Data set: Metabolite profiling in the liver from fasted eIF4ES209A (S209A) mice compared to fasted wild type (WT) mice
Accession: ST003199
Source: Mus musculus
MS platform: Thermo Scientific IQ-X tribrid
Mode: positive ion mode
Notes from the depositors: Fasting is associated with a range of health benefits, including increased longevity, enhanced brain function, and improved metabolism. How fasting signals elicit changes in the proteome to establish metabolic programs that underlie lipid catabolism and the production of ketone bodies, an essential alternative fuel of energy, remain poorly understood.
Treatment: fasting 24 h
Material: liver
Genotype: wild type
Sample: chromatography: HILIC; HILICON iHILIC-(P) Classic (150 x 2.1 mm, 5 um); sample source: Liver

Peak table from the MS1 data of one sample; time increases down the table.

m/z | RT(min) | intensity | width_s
123.057 | 9.75 | 6.3e4 | 23
82.675 | 9.75 | 5.1e4 | 9
323.145 | 9.75 | 4.5e4 | 8
783.711 | 9.75 | 4.0e4 | 9
205.155 | 9.78 | 2.1e5 | 9
290.146 | 9.78 | 5.6e4 | 9
307.125 | 9.78 | 5.2e4 | 9
655.171 | 9.80 | 2.8e5 | 8
340.082 | 9.80 | 1.7e5 | 8
234.088 | 9.80 | 1.6e5 | 16
76.076 | 9.80 | 1.2e5 | 13
134.118 | 9.80 | 7.9e4 | 11
212.106 | 9.80 | 7.1e4 | 69
238.038 | 9.80 | 6.5e4 | 8
123.059 | 9.80 | 5.5e4 | 20
783.746 | 9.80 | 5.4e4 | 8
870.605 | 9.80 | 4.9e4 | 11
758.464 | 9.80 | 4.5e4 | 14
444.271 | 9.80 | 4.2e4 | 16
177.040 | 9.83 | 1.6e5 | 8
86.096 | 9.83 | 5.6e4 | 99
353.072 | 9.83 | 5.5e4 | 8
676.042 | 9.83 | 4.8e4 | 8
370.099 | 9.85 | 1.7e5 | 9
212.086 | 9.85 | 8.8e4 | 37
144.066 | 9.85 | 5.6e4 | 17
839.692 | 9.85 | 5.1e4 | 19
404.026 | 9.85 | 4.7e4 | 9
375.054 | 9.85 | 4.4e4 | 6
194.085 | 9.88 | 4.0e5 | 111
810.634 | 9.88 | 1.0e5 | 8
940.298 | 9.88 | 7.2e4 | 16
810.703 | 9.88 | 6.2e4 | 8
783.444 | 9.88 | 4.8e4 | 8
319.223 | 9.88 | 4.7e4 | 13
667.084 | 9.91 | 2.6e5 | 9
134.045 | 9.91 | 2.1e5 | 8
444.032 | 9.91 | 2.1e5 | 9
291.083 | 9.91 | 1.7e5 | 8
258.110 | 9.91 | 1.1e5 | 67
590.090 | 9.91 | 1.0e5 | 9
870.495 | 9.91 | 7.7e4 | 16
292.103 | 9.93 | 5.4e5 | 8
227.116 | 9.93 | 1.7e5 | 12
209.096 | 9.93 | 1.3e5 | 8
940.012 | 9.93 | 1.1e5 | 9
979.221 | 9.93 | 7.8e4 | 16
212.083 | 9.93 | 7.8e4 | 97
557.613 | 9.93 | 7.7e4 | 9
107.053 | 9.93 | 7.5e4 | 11
783.476 | 9.93 | 6.3e4 | 13
247.094 | 9.96 | 4.1e5 | 85
711.127 | 9.96 | 2.5e5 | 8
903.975 | 9.96 | 1.1e5 | 12
810.599 | 9.96 | 9.7e4 | 26
839.298 | 9.96 | 7.2e4 | 12
277.103 | 9.96 | 6.5e4 | 8
349.074 | 9.96 | 5.0e4 | 30
226.180 | 9.98 | 4.6e5 | 72
710.079 | 9.98 | 2.8e5 | 9
621.320 | 9.98 | 9.8e4 | 9
827.923 | 9.98 | 9.0e4 | 11
613.113 | 9.98 | 8.1e4 | 6
709.649 | 9.98 | 8.1e4 | 12
710.508 | 9.98 | 6.9e4 | 5
621.194 | 9.98 | 5.4e4 | 14
298.097 | 9.98 | 5.3e4 | 64
674.074 | 9.98 | 4.0e4 | 8
709.936 | 10.01 | 3.1e5 | 9
669.080 | 10.01 | 2.1e5 | 9
709.793 | 10.01 | 2.0e5 | 9
710.223 | 10.01 | 1.9e5 | 9
710.366 | 10.01 | 1.3e5 | 11
484.117 | 10.01 | 1.2e5 | 9
828.090 | 10.01 | 1.2e5 | 11
568.138 | 10.01 | 8.1e4 | 11
153.288 | 10.01 | 6.0e4 | 8
565.139 | 10.01 | 5.0e4 | 8
621.571 | 10.01 | 4.7e4 | 6
827.755 | 10.01 | 4.6e4 | 9
153.292 | 10.01 | 4.4e4 | 8
621.445 | 10.03 | 9.3e4 | 14
194.118 | 10.03 | 8.9e4 | 74
263.088 | 10.03 | 8.7e4 | 11
249.072 | 10.06 | 6.6e4 | 8
556.138 | 10.09 | 3.8e5 | 8
635.141 | 10.09 | 2.0e5 | 12
408.235 | 10.09 | 1.8e5 | 14
810.426 | 10.09 | 1.3e5 | 12
221.150 | 10.09 | 1.2e5 | 9
397.103 | 10.09 | 1.2e5 | 9
839.405 | 10.09 | 1.2e5 | 19
903.898 | 10.09 | 1.1e5 | 23
979.180 | 10.09 | 9.5e4 | 19
758.367 | 10.09 | 9.0e4 | 14
355.020 | 10.09 | 6.2e4 | 8
939.850 | 10.09 | 4.9e4 | 16
758.108 | 10.09 | 4.6e4 | 17
295.150 | 10.09 | 4.5e4 | 20
195.616 | 10.11 | 1.5e5 | 12
230.140 | 10.11 | 1.4e5 | 155
839.513 | 10.11 | 1.2e5 | 26
810.563 | 10.11 | 1.0e5 | 16
810.391 | 10.11 | 9.7e4 | 11
102.128 | 10.11 | 8.7e4 | 154
903.858 | 10.11 | 7.9e4 | 16
783.679 | 10.11 | 7.1e4 | 26
903.819 | 10.11 | 7.0e4 | 17
783.512 | 10.11 | 6.5e4 | 44
783.747 | 10.11 | 6.0e4 | 14
312.194 | 10.11 | 4.4e4 | 114
112.087 | 10.14 | 3.6e5 | 58
165.114 | 10.14 | 1.7e5 | 166
86.060 | 10.14 | 1.7e5 | 89
207.124 | 10.14 | 1.5e5 | 155
746.099 | 10.14 | 1.5e5 | 8
839.333 | 10.14 | 1.4e5 | 17
904.013 | 10.14 | 1.3e5 | 16
870.568 | 10.14 | 1.3e5 | 9
839.585 | 10.14 | 1.2e5 | 12
870.716 | 10.14 | 1.2e5 | 11
839.657 | 10.14 | 9.6e4 | 16
400.245 | 10.14 | 9.6e4 | 56
810.496 | 10.14 | 8.7e4 | 14
940.054 | 10.14 | 8.6e4 | 20
940.214 | 10.14 | 8.4e4 | 16
72.081 | 10.14 | 8.0e4 | 34
206.140 | 10.14 | 7.3e4 | 152
904.129 | 10.14 | 6.5e4 | 17
388.111 | 10.14 | 6.2e4 | 6
939.931 | 10.14 | 5.5e4 | 22
979.138 | 10.14 | 4.8e4 | 44
123.085 | 10.14 | 3.9e4 | 80
338.031 | 10.16 | 3.8e5 | 9
775.213 | 10.16 | 3.4e5 | 9
839.441 | 10.16 | 1.3e5 | 9
870.493 | 10.16 | 1.2e5 | 11
248.077 | 10.16 | 1.2e5 | 8
870.531 | 10.16 | 1.1e5 | 34
783.546 | 10.16 | 1.1e5 | 17
783.479 | 10.16 | 8.5e4 | 11
870.309 | 10.16 | 6.8e4 | 11
979.094 | 10.16 | 5.5e4 | 28
375.225 | 10.19 | 3.6e5 | 9
188.116 | 10.19 | 2.8e5 | 9
147.113 | 10.19 | 1.7e5 | 12
810.530 | 10.19 | 1.3e5 | 11
783.612 | 10.19 | 1.2e5 | 11
365.208 | 10.19 | 8.7e4 | 75
257.150 | 10.19 | 6.0e4 | 94
664.786 | 10.22 | 1.8e5 | 9
537.100 | 10.22 | 1.7e5 | 6
239.139 | 10.22 | 1.6e5 | 78
248.170 | 10.22 | 1.3e5 | 154
508.004 | 10.22 | 1.3e5 | 9
870.605 | 10.22 | 1.2e5 | 12
940.012 | 10.22 | 1.2e5 | 11
839.548 | 10.22 | 1.1e5 | 17
383.219 | 10.22 | 9.1e4 | 58
548.085 | 10.22 | 7.5e4 | 8
212.107 | 10.22 | 7.4e4 | 86
259.022 | 10.22 | 7.0e4 | 9
779.520 | 10.22 | 6.9e4 | 6
673.300 | 10.22 | 6.8e4 | 6
166.086 | 10.22 | 5.8e4 | 155
283.601 | 10.22 | 5.8e4 | 6
940.292 | 10.22 | 5.8e4 | 14
979.389 | 10.22 | 5.7e4 | 16
288.254 | 10.22 | 5.3e4 | 88
566.196 | 10.22 | 5.2e4 | 5
102.055 | 10.22 | 4.9e4 | 111
978.886 | 10.22 | 4.2e4 | 20
939.892 | 10.22 | 3.8e4 | 23
940.134 | 10.24 | 1.3e5 | 17
870.457 | 10.24 | 1.2e5 | 8
256.030 | 10.24 | 1.2e5 | 9
904.090 | 10.24 | 8.2e4 | 14
810.668 | 10.24 | 8.1e4 | 23
810.772 | 10.24 | 6.9e4 | 14
281.107 | 10.24 | 5.9e4 | 16
313.176 | 10.24 | 5.6e4 | 74
166.072 | 10.24 | 4.5e4 | 31
164.128 | 10.27 | 3.0e5 | 12
783.579 | 10.27 | 8.8e4 | 33
212.086 | 10.27 | 7.6e4 | 58
203.142 | 10.29 | 4.5e4 | 8
839.477 | 10.32 | 1.3e5 | 14
484.976 | 10.32 | 7.2e4 | 9
158.129 | 10.32 | 6.5e4 | 11
979.304 | 10.32 | 5.5e4 | 13
466.014 | 10.32 | 5.4e4 | 9
506.946 | 10.32 | 4.6e4 | 8
203.159 | 10.32 | 4.1e4 | 9
502.003 | 10.32 | 3.9e4 | 6
758.466 | 10.32 | 3.9e4 | 12
606.085 | 10.35 | 2.5e5 | 8
870.569 | 10.35 | 1.4e5 | 8
810.632 | 10.35 | 1.4e5 | 16
939.973 | 10.35 | 1.4e5 | 9
904.051 | 10.35 | 9.3e4 | 13
